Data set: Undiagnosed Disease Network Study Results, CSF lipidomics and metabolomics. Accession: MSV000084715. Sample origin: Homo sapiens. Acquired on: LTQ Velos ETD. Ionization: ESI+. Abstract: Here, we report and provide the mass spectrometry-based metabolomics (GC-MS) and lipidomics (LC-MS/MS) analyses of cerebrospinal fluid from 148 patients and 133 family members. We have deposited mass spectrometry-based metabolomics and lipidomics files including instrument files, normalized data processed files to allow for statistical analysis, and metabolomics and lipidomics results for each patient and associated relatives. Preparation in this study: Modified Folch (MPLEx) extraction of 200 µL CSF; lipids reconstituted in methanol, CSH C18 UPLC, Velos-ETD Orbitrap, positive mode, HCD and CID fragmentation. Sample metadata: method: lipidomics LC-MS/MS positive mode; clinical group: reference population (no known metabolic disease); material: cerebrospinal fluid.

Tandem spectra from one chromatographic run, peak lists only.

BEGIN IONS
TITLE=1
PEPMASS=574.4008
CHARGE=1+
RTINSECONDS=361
296.8977 31
344.2315 22
360.1756 26
419.0569 32
420.2791 30
431.2792 25
488.2849 100
514.4620 22
556.5432 46
557.3112 58
END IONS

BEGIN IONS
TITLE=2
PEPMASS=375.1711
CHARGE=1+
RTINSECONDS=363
263.0472 51
264.0508 3
319.1097 100
320.1136 8
375.1726 63
END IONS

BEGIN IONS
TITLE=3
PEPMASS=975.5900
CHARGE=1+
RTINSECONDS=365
319.1093 13
320.1129 10
375.1722 96
376.1753 100
377.1784 34
431.2347 30
432.2382 40
433.2410 18
488.3011 7
489.3040 4
END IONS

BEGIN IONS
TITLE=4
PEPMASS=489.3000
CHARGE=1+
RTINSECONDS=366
319.1032 7
320.1134 12
321.1163 11
375.1724 10
376.1753 60
377.1782 100
432.2349 7
433.0957 3
433.2405 19
END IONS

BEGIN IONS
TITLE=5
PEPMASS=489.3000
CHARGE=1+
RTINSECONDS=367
376.1883 7
377.1710 11
431.1749 4
432.2529 39
433.1955 100
END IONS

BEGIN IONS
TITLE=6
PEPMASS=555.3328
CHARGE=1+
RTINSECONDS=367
450.2845 14
467.3611 17
487.3518 100
488.4351 31
508.7297 16
513.3495 15
523.6097 27
537.5422 39
538.2832 16
546.9313 52
END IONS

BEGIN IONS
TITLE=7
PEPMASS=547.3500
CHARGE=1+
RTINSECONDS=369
292.1701 5
431.3120 10
479.2953 8
487.3783 100
488.3974 39
491.3031 16
529.2884 44
530.4525 27
END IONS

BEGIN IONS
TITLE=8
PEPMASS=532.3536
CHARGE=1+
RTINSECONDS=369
319.1084 4
375.1718 100
431.2343 86
487.2969 34
532.3552 7
END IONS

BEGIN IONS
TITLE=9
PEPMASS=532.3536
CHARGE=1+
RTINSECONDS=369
431.2170 24
487.2806 100
END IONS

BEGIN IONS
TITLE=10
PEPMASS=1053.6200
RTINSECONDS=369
509.3304 86
566.2539 4
567.2769 75
568.0503 3
585.2479 5
993.8933 6
994.9728 27
995.5755 100
997.5463 9
998.3960 6
END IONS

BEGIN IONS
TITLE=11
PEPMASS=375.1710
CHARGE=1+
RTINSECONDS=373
263.0467 45
319.1092 100
375.1721 58
END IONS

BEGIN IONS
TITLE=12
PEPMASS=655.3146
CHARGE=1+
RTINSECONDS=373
181.0260 7
283.1092 8
313.1198 24
369.1824 44
487.1284 10
543.1907 98
599.2531 100
655.3157 33
END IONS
